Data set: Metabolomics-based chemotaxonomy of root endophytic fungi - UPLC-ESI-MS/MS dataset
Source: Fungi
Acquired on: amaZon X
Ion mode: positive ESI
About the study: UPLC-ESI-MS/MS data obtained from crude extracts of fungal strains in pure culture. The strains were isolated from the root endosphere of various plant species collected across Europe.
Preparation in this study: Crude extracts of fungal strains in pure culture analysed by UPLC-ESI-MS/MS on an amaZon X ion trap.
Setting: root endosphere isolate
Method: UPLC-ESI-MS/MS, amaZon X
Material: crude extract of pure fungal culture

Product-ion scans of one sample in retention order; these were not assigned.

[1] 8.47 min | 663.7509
333.175/12 351.156/100 352.152/27 353.097/5 384.145/8 405.198/18 405.500/16 645.345/18 646.350/5

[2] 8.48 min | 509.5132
176.959/3 191.080/4 249.070/16 249.980/5 265.070/19 281.130/8 282.027/4 283.043/59 283.995/10 353.017/4 353.299/6 354.257/6 367.056/15 429.167/5 447.177/5 491.133/100 492.064/28 493.222/5

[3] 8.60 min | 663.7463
333.153/27 334.157/8 351.170/98 352.173/19 353.198/4 373.862/3 383.865/5 384.422/14 384.821/3 404.952/7 405.288/12 406.192/3 437.181/6 438.206/3 627.316/25 628.288/10 644.192/4 645.334/100 646.314/31 647.313/11

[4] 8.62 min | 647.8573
235.018/6 335.138/15 336.078/4 348.096/20 350.047/5 352.921/4 364.242/4 365.841/9 367.057/6 383.132/3 386.746/5 387.741/3 388.075/5 441.388/3 484.118/4 512.108/11 514.101/3 553.823/4 586.112/5 593.447/4 595.457/6 602.026/4 605.287/3 611.331/80 612.023/4 612.372/54 613.349/45 618.942/5 625.178/4 628.358/6 629.380/100 629.917/8 630.317/35 631.330/30 631.472/6 637.116/3

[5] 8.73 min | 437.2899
159.061/8 243.115/5 259.133/11 260.065/3 265.022/9 290.022/3 303.049/100 303.995/14 304.128/3 313.271/3 317.239/6 335.242/5 364.335/7 365.742/3 373.011/5 381.148/5 383.803/3 392.141/3 401.207/4 407.224/12 416.025/4 417.168/17 417.414/10 417.960/3 418.294/9 419.003/5 420.289/11

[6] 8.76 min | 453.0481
163.018/25 219.157/31 236.115/21 250.826/17 279.073/16 281.116/43 282.044/17 297.085/21 332.209/16 341.278/20 352.105/25 353.053/33 355.263/18 372.804/17 378.085/40 392.023/35 394.178/18 407.017/23 407.331/24 407.918/27 409.240/16 411.200/22 415.268/24 415.741/35 417.151/36 423.310/27 423.464/19 428.999/33 432.891/35 433.208/38 434.248/87 435.283/56 436.046/100 436.135/25 436.361/21 444.155/64

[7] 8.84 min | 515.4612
249.022/9 269.135/4 297.116/4 317.115/3 335.178/5 340.248/8 367.151/6 368.127/9 371.147/4 396.195/11 397.651/4 402.116/3 414.132/3 417.142/3 418.071/5 456.318/3 478.243/4 479.140/4 480.120/4 487.243/100 488.236/31 489.241/4 495.370/4 496.303/19 497.131/6 497.332/5 498.243/4 505.209/3

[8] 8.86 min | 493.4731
219.123/4 247.162/11 295.108/6 301.100/7 302.166/4 346.200/35 347.180/5 349.064/7 394.174/85 395.103/35 396.045/8 422.172/4 423.263/4 448.262/15 449.211/8 450.212/6 465.234/100 466.228/31 467.116/3 475.202/4

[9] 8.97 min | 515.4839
236.109/9 242.053/8 264.022/9 282.986/11 294.897/9 295.215/7 309.071/17 341.116/7 382.053/14 396.108/19 397.155/12 398.147/7 415.079/11 417.216/10 424.179/7 425.115/7 450.023/8 453.207/7 455.204/11 469.144/9 470.195/14 478.303/8 479.083/9 487.194/100 487.419/15 488.147/13 490.882/8 496.365/61 496.910/8 497.253/21 497.458/12 498.101/8 498.397/11 498.848/7 499.227/8 502.232/8

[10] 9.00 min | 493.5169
219.136/4 247.100/7 261.124/3 287.178/5 295.093/7 297.203/8 298.177/5 299.193/5 301.116/12 329.254/4 346.167/44 347.129/7 349.096/11 374.062/4 393.225/5 394.150/84 395.160/15 406.140/5 422.136/7 425.178/3 448.128/20 448.252/5 449.197/6 457.228/4 463.282/4 465.233/100 465.852/4 466.183/14 467.765/5 474.249/5 475.056/4 475.437/4 476.146/6 477.226/5 482.713/14 483.197/5

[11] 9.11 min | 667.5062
335.070/17 336.230/5 351.067/5 353.136/41 354.001/7 358.337/6 373.672/7 380.053/4 385.204/7 385.829/7 386.287/8 386.709/14 387.083/5 387.293/5 387.928/7 391.998/5 405.487/5 411.210/4 423.235/4 428.022/5 453.992/5 498.077/5 563.338/4 575.311/7 590.166/4 608.356/4 613.273/6 629.834/5 631.325/37 632.295/9 647.870/4 648.324/21 649.351/100 650.290/34 650.454/10 651.474/10

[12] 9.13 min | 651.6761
244.117/16 357.112/11 358.223/7 381.241/7 406.208/8 440.135/12 493.190/7 503.085/7 515.345/9 519.173/12 534.178/11 535.397/7 539.804/10 548.875/10 549.335/8 564.318/7 567.468/9 579.178/8 605.055/7 612.397/7 615.042/9 615.417/100 616.114/18 616.406/70 617.272/28 617.430/14 623.217/7 629.808/8 631.741/8 632.192/24 632.523/9 633.363/85 634.073/14 634.440/39 635.393/41 637.578/14

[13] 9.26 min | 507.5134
233.136/6 261.168/4 267.169/4 295.124/7 296.106/4 315.148/5 349.171/6 360.147/32 361.207/7 363.224/5 394.157/50 395.102/12 408.134/55 409.193/14 462.255/19 463.223/9 479.239/100 480.231/27

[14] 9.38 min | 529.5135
229.163/23 273.240/11 276.022/15 302.103/21 303.116/19 315.322/12 331.206/22 344.116/16 345.930/20 376.210/11 382.960/14 383.177/19 393.084/12 411.288/26 427.224/12 434.806/12 437.163/12 463.069/17 466.055/17 466.308/13 468.147/18 477.214/16 477.527/13 481.179/11 494.116/20 496.373/12 500.224/19 501.192/100 502.318/17 504.658/16 511.287/38 511.560/18 512.168/51 517.962/14 519.084/14 520.231/12

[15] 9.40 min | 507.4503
219.143/7 233.065/7 266.076/10 315.242/8 316.222/13 360.149/28 361.220/9 363.169/7 364.084/8 381.305/7 388.141/9 391.248/8 394.134/36 395.110/18 408.124/92 409.150/14 423.036/10 427.268/12 433.173/8 434.210/8 446.084/11 449.294/10 461.054/7 462.152/27 463.186/30 470.092/8 471.190/9 479.237/100 480.276/58 485.462/10 488.525/9 489.174/34 490.148/13 490.326/7 491.015/12 493.116/8

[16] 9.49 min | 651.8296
244.040/68 244.986/28 268.210/29 314.092/70 359.806/24 384.090/40 400.928/28 409.180/27 440.190/63 451.198/27 472.804/32 478.367/25 481.834/25 483.193/72 485.116/81 512.522/24 558.158/24 561.741/33 566.459/52 569.935/33 575.275/28 579.411/34 591.910/28 604.008/32 606.043/24 609.246/41 615.097/42 619.116/26 623.612/28 629.545/33 631.858/31 632.170/100 633.298/93 634.339/62 635.324/56 650.138/27

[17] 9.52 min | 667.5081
195.089/22 314.186/21 357.781/29 382.178/22 401.093/21 423.162/43 439.184/28 442.055/26 473.178/23 484.459/24 489.241/27 500.384/35 531.179/21 566.990/24 575.303/26 594.132/30 595.208/25 596.651/21 605.266/21 609.247/30 622.219/20 623.491/25 624.024/31 626.228/26 636.806/24 642.773/27 645.579/23 646.393/20 648.273/40 649.334/100 649.857/19 650.289/36 657.774/24 661.498/19 665.144/26 665.349/25

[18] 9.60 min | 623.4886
223.099/5 351.068/5 369.127/40 370.196/6 405.107/3 423.188/100 424.101/10 424.422/7 441.138/17 477.185/41 477.375/5 478.134/4 495.198/37 496.210/9 551.167/71 552.175/15 553.152/5 569.173/76 570.171/15 571.226/8 604.168/7 621.293/5

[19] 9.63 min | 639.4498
335.132/20 369.992/12 371.084/15 413.778/12 415.100/13 431.216/55 432.207/14 441.336/12 466.072/14 470.491/12 481.181/42 485.112/13 493.211/12 515.253/22 520.977/15 525.928/12 541.262/13 547.062/13 555.275/11 568.665/12 577.159/16 587.364/18 592.045/19 595.049/22 596.490/18 603.366/12 604.144/12 605.072/18 619.328/46 620.283/50 621.213/100 622.249/32 622.813/12 623.356/13 635.238/32 637.165/13

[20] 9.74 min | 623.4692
225.209/30 307.064/20 346.273/21 351.102/17 364.959/18 369.093/45 370.056/16 373.181/18 393.218/16 423.145/86 424.158/16 433.154/21 441.124/20 457.399/43 477.115/55 478.123/19 495.248/24 511.315/23 512.313/40 513.199/24 523.987/15 537.115/16 549.960/21 551.210/96 560.651/20 563.135/18 569.107/100 570.193/18 577.202/20 579.488/18 603.647/17 604.049/23 604.332/47 605.090/59 606.261/59 607.207/33

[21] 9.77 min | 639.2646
309.147/14 319.118/10 320.178/10 328.240/10 342.241/11 349.209/9 362.179/11 367.241/10 368.210/10 391.273/14 397.178/10 431.147/14 453.136/15 463.176/10 472.034/13 481.298/16 482.145/22 507.077/12 527.294/25 528.208/13 538.174/11 541.098/11 546.204/17 563.397/10 577.119/16 594.177/12 602.217/18 603.417/10 606.209/12 608.428/13 620.095/16 620.312/21 620.864/19 621.258/100 622.094/53 622.488/20

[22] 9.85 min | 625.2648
192.930/4 263.068/5 299.145/10 348.053/4 349.115/100 350.111/14 351.138/8 419.165/50 420.137/11 421.192/4 469.146/64 470.133/10 471.080/8 588.236/3 607.214/6

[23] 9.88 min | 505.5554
192.241/8 219.959/11 221.119/10 299.162/58 319.263/9 348.150/26 349.123/100 350.060/13 357.079/12 365.709/12 368.230/7 393.242/11 393.930/8 405.179/13 406.960/12 408.144/11 413.929/12 414.277/15 416.053/11 417.094/8 431.209/10 433.147/10 443.126/20 447.290/15 454.428/8 461.179/13 463.209/8 466.252/12 467.189/12 476.834/25 486.184/22 487.147/19 488.024/8 488.584/7 489.211/40 490.268/22

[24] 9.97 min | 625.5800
212.965/8 263.034/9 299.101/8 311.085/7 349.122/62 351.060/14 383.116/6 393.025/23 393.165/10 394.080/9 414.146/10 419.173/100 420.120/34 421.153/23 447.242/7 454.189/6 469.171/48 470.158/17 489.961/6 493.198/64 512.236/8 534.049/9 540.709/7 541.242/6 566.093/6 567.287/7 572.460/6 575.930/6 588.239/8 606.343/17 607.227/21 608.028/8 608.249/26 608.452/16 609.312/18 614.739/6

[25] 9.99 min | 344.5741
102.132/52 103.099/4 118.091/7 120.089/100 121.126/7 240.186/8 268.283/6 298.311/4 300.329/96 301.268/13

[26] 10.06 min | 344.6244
102.075/48 103.084/7 105.132/7 120.131/100 120.990/7 133.085/7 136.991/8 153.147/5 194.084/7 200.099/15 240.191/54 241.124/25 245.051/11 254.053/7 262.959/5 266.303/8 269.271/4 282.217/7 283.834/5 285.147/8 289.143/15 298.209/4 300.211/43 304.802/4 326.115/4 328.222/18 333.035/6 343.050/6

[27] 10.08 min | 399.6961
199.008/43 224.996/6 296.301/26 297.261/4 299.113/100 300.104/17

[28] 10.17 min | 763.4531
369.152/4 423.197/9 441.183/13 465.172/8 477.194/4 491.071/5 495.178/7 519.211/7 520.207/3 545.177/12 563.192/10 564.206/4 617.198/7 635.272/6 665.222/14 691.231/33 692.286/9 709.244/4 719.268/100 720.285/39 721.302/8 744.115/3

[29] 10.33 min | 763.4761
423.210/28 429.303/25 463.231/32 464.139/43 483.233/57 485.264/41 503.144/21 560.125/20 563.224/22 581.306/20 590.533/34 638.960/20 650.234/32 657.354/21 660.304/22 677.233/22 691.246/19 697.587/19 706.420/28 709.376/26 715.320/32 719.238/100 719.379/33 720.183/23 725.327/28 726.185/21 728.295/19 743.116/53 743.470/24 744.169/30 744.387/35 744.991/19 745.400/86 746.294/74 748.519/22 761.468/31

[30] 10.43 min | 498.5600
182.973/4 219.077/3 368.293/7 371.167/3 372.117/3 438.112/3 467.243/6 479.312/15 480.338/100 481.303/21 482.357/9

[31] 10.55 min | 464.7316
266.962/5 271.959/6 279.204/9 281.182/5 307.256/16 308.283/10 318.323/19 324.249/18 325.169/8 335.141/5 363.336/6 364.300/100 365.322/25 366.278/9 371.055/6 385.257/11 386.680/5 391.773/6 394.689/10 404.992/8 415.141/5 419.339/9 421.197/5 422.136/5 427.205/6 429.250/12 442.756/6 445.175/24 446.289/6 447.123/5 447.945/12 448.302/11 453.119/5 454.715/6 455.232/10 457.272/6

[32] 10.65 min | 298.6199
112.991/100 186.204/9 236.416/5 268.302/27

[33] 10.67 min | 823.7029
369.082/10 384.147/10 400.151/14 401.180/6 423.171/27 424.202/9 441.181/6 477.185/26 478.215/5 551.116/14 569.166/42 570.126/9 579.254/4 591.436/4 623.236/100 624.236/32 625.290/4 641.256/7 643.136/4 661.246/50 662.217/7 677.301/42 678.281/19 695.274/18 696.281/5 737.509/4 742.441/4 751.268/47 752.234/22 769.248/76 770.215/23 770.473/7 803.398/5 804.509/5 805.117/4 821.364/5

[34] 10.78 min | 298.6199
125.147/5 183.133/64 184.119/16 195.021/3 233.178/4 243.129/7 251.116/6 255.897/3 257.022/5 268.266/8 279.135/100 280.170/7 283.179/7 283.991/10

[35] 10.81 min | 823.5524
400.124/9 563.211/4 599.186/5 603.147/7 623.284/5 645.268/3 657.327/4 661.253/21 662.161/7 662.406/3 736.334/3 737.324/3 741.384/5 743.358/3 752.468/3 764.294/100 765.294/45 766.204/8 785.390/3 804.262/5 805.272/3 806.462/4 821.458/5

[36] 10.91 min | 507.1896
171.056/5 182.959/4 192.950/12 198.954/6 199.137/6 199.902/3 200.184/4 229.081/9 235.943/3 243.058/22 244.143/7 259.014/10 299.133/54 300.113/18 301.133/9 348.115/7 349.141/100 350.163/17 351.104/15 381.160/91 382.118/15 403.242/3 409.165/3 421.131/35 421.258/9 422.174/12 429.214/3 447.053/3 454.522/4 488.263/5 489.252/4 497.366/4 498.042/5 503.524/4 504.543/6

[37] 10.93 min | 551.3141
183.072/5 199.112/22 214.921/6 236.081/5 243.037/8 259.062/7 265.090/7 271.202/9 287.084/19 288.061/9 303.136/10 331.105/12 341.112/5 343.166/6 361.777/5 373.160/6 393.249/8 394.157/10 397.034/5 421.145/6 425.196/100 426.187/19 446.234/8 465.184/68 466.242/24 467.210/6 471.175/9 480.053/5 481.210/8 500.044/5 502.988/6 508.290/6 531.234/7 531.611/8 532.413/8 533.308/7

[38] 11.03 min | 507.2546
243.036/4 299.132/11 349.091/11 350.137/4 351.222/3 381.172/24 382.153/6 421.237/11 429.298/100 488.175/3

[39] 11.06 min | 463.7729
199.059/17 201.017/3 215.056/10 217.092/5 301.140/3 337.110/100 338.110/13 339.062/5 351.159/4 377.135/22 378.025/4 379.181/4 385.267/53 391.192/5 432.086/5 433.308/3 443.434/4 444.199/9 445.186/13 462.033/3

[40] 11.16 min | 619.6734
238.970/3 455.368/3 499.328/100 500.323/26 539.303/16
